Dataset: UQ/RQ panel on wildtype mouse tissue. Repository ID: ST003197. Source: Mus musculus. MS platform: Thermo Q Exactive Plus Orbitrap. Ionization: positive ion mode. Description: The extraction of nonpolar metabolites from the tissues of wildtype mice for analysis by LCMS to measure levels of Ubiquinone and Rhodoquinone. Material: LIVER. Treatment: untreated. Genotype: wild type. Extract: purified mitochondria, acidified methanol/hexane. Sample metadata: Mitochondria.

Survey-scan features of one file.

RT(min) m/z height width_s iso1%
9.84 816.555 2.0e4 2 -
9.84 606.559 2.0e4 2 -
9.84 818.571 1.9e4 1 -
9.84 983.279 7.0e4 4 -
9.84 917.457 4.1e4 2 -
9.84 703.528 2.3e4 4 -
9.84 878.399 8.1e4 12 -
9.84 652.532 4.0e4 9 -
9.84 903.422 2.2e4 1 -
9.84 835.438 1.9e4 1 -
9.85 902.575 3.9e4 3 -
9.85 842.442 2.8e4 1 -
9.85 847.456 5.5e4 9 -
9.85 861.440 4.9e4 1 -
9.85 945.308 4.2e4 3 -
9.85 817.438 2.1e4 3 -
9.85 898.475 6.6e4 11 -
9.85 964.462 2.4e4 1 -
9.85 850.458 5.1e4 3 -
9.85 790.232 3.8e4 2 -
9.85 993.396 2.4e4 4 -
9.85 966.457 2.1e4 1 -
9.85 631.560 2.0e4 1 -
9.85 729.537 1.9e4 3 -
9.86 828.538 4.6e4 2 52
9.86 950.316 2.6e4 2 -
9.86 981.297 2.7e4 3 -
9.86 861.556 2.7e4 2 -
9.86 653.543 2.7e4 9 -
9.86 801.007 2.3e4 3 -
9.87 870.459 2.6e4 2 -
9.87 838.565 2.3e4 2 -
9.87 889.582 8.2e4 5 -
9.87 956.340 2.7e4 7 -
9.87 955.348 2.0e4 1 -
9.87 835.451 2.9e4 1 -
9.87 790.939 1.9e4 4 -
9.87 940.479 3.6e4 2 -
9.87 795.003 2.0e4 2 -
9.88 905.604 7.8e4 1 51
9.88 877.406 6.1e4 7 -
9.88 917.460 2.8e4 7 -
9.88 871.468 2.7e4 4 -
9.88 816.550 2.0e4 1 -
9.88 784.997 2.0e4 4 -
9.88 826.477 1.9e4 2 -
9.88 845.451 3.9e4 2 -
9.88 778.564 4.4e4 4 -
9.88 991.387 3.5e4 6 -
9.88 867.432 3.3e4 3 -
9.88 838.952 2.0e4 1 -
9.88 827.474 1.8e4 1 -
9.89 911.556 3.6e4 5 -
9.89 983.291 2.6e4 2 -
9.89 779.987 3.9e4 9 41
9.89 868.447 2.8e4 4 63
9.89 905.437 2.4e4 2 -
9.89 850.464 3.9e4 2 -
9.89 875.508 3.0e4 1 -
9.89 923.488 2.2e4 3 -
9.89 816.440 1.8e4 2 -
9.89 875.485 2.2e4 4 -
9.89 926.512 2.1e4 1 -
9.89 927.437 1.8e4 1 -
9.90 905.595 8.0e4 4 -
9.90 886.413 5.8e4 5 -
9.90 870.448 2.9e4 4 -
9.90 990.445 2.8e4 3 -
9.90 966.460 2.2e4 2 -
9.90 944.499 3.7e4 3 -
9.90 902.415 3.3e4 12 -
9.90 795.570 3.2e4 4 -
9.90 911.583 3.8e4 1 -
9.90 933.425 3.3e4 3 -
9.90 889.574 8.1e4 1 -
9.91 845.453 4.2e4 6 -
9.91 982.298 2.8e4 2 -
9.91 903.423 2.3e4 6 -
9.91 779.468 3.8e4 6 -
9.92 810.509 3.6e4 2 -
9.92 878.572 3.0e4 4 -
9.92 937.446 2.1e4 3 -
9.92 902.594 6.0e4 4 60
9.93 764.896 5.1e4 3 -
9.93 907.528 4.0e4 1 -
9.93 778.555 4.0e4 5 -
9.93 925.526 3.6e4 4 -
9.93 870.459 3.2e4 2 63
9.93 912.424 2.0e4 3 -
9.93 823.433 2.8e4 2 -
9.93 760.447 2.4e4 4 -
9.93 835.450 2.3e4 1 -
9.93 938.400 1.9e4 1 -
9.93 879.390 4.2e4 5 -
9.93 850.475 3.7e4 6 -
9.93 765.148 2.9e4 6 -
9.93 885.420 2.8e4 1 -
9.93 967.398 2.0e4 2 -
9.93 900.559 1.9e4 1 90
9.93 926.513 1.8e4 1 -
9.94 874.491 3.9e4 5 -
9.94 862.416 3.8e4 2 -
9.94 940.483 3.2e4 2 -
9.94 903.571 3.8e4 6 -
9.94 872.475 3.0e4 1 -
9.94 905.437 2.2e4 3 -
9.94 934.383 1.8e4 2 -
9.95 834.473 2.4e4 2 -
9.95 826.479 2.2e4 1 -
9.95 923.498 1.9e4 2 -
9.95 765.235 6.3e4 5 -
9.95 915.464 3.6e4 3 -
9.95 823.443 3.2e4 4 -
9.95 815.532 2.4e4 6 -
9.95 853.426 2.3e4 3 -
9.95 877.567 8.1e4 10 -
9.95 838.441 3.7e4 3 -
9.95 925.508 2.7e4 1 -
9.95 900.550 2.8e4 12 -
9.95 966.461 2.5e4 3 -
9.96 810.593 5.5e4 6 -
9.96 852.420 4.4e4 3 -
9.96 861.547 3.4e4 6 -
9.96 764.149 4.2e4 1 -
9.96 805.494 3.8e4 3 -
9.96 863.427 2.9e4 4 -
9.96 795.572 2.7e4 39 -
9.96 779.480 2.6e4 2 -
9.96 923.486 2.1e4 1 -
9.96 901.560 1.9e4 3 -
9.97 753.523 3.4e4 1 -
9.97 906.628 6.2e4 7 -
9.97 791.983 4.8e4 3 -
9.97 955.787 1.9e4 4 -
9.97 830.407 6.2e4 2 -
9.97 772.587 4.6e4 6 30
9.97 839.449 2.7e4 1 -
9.97 816.549 2.6e4 5 -
9.97 811.603 2.4e4 2 -
9.97 940.476 2.0e4 2 -
9.98 806.002 2.4e4 4 -
9.98 860.544 7.3e4 8 -
9.98 923.500 2.1e4 3 -
9.98 903.601 4.7e4 3 -
9.98 870.458 3.3e4 2 -
9.99 861.561 4.0e4 6 -
9.99 841.452 2.7e4 2 -
9.99 838.566 2.4e4 6 -
9.99 740.303 2.2e4 2 -
9.99 816.563 3.2e4 1 -
9.99 915.457 3.3e4 7 -
9.99 764.896 3.7e4 1 -
9.99 708.504 2.5e4 8 48
9.99 792.988 2.0e4 2 -
9.99 839.442 1.9e4 1 -
10.00 778.567 4.6e4 1 -
10.00 811.509 2.8e4 1 -
10.00 928.434 1.9e4 2 -
10.00 821.577 4.2e4 2 -
10.00 914.447 3.5e4 2 -
10.00 871.472 2.5e4 2 -
10.01 886.433 7.1e4 11 -
10.01 778.549 5.6e4 2 -
10.01 854.566 5.1e4 1 -
10.01 913.426 5.1e4 2 -
10.01 916.533 4.6e4 1 -
10.01 877.562 4.1e4 1 -
10.01 831.558 3.1e4 1 -
10.01 927.435 2.2e4 2 -
10.01 647.337 1.9e4 1 -
10.01 940.522 3.4e4 1 -
10.01 942.507 3.4e4 2 80
10.01 822.425 2.7e4 1 -
10.02 844.461 3.9e4 2 -
10.02 760.469 2.2e4 2 -
10.02 805.562 7.1e4 4 -
10.02 893.464 5.3e4 4 -
10.02 764.896 2.8e4 2 -
10.02 887.429 2.7e4 1 -
10.02 928.419 2.3e4 1 -
10.02 895.473 2.1e4 2 -
10.02 924.405 1.9e4 2 -
10.02 843.448 1.8e4 3 -
10.02 886.403 7.1e4 2 -
10.02 954.419 5.6e4 4 53
10.02 892.457 5.4e4 4 -
10.02 920.464 5.2e4 3 58
10.02 870.448 4.9e4 3 -
10.02 970.480 4.4e4 2 -
10.02 853.468 4.2e4 3 -
10.02 934.399 3.3e4 1 -
10.02 946.480 3.3e4 1 -
10.02 838.553 2.7e4 2 -
10.02 936.427 2.6e4 1 58
10.02 879.501 2.6e4 1 -
10.02 988.448 2.2e4 2 -
10.02 960.438 2.1e4 2 -
10.02 854.585 5.5e4 4 -
10.02 857.535 3.5e4 3 -
10.02 940.516 3.1e4 2 -
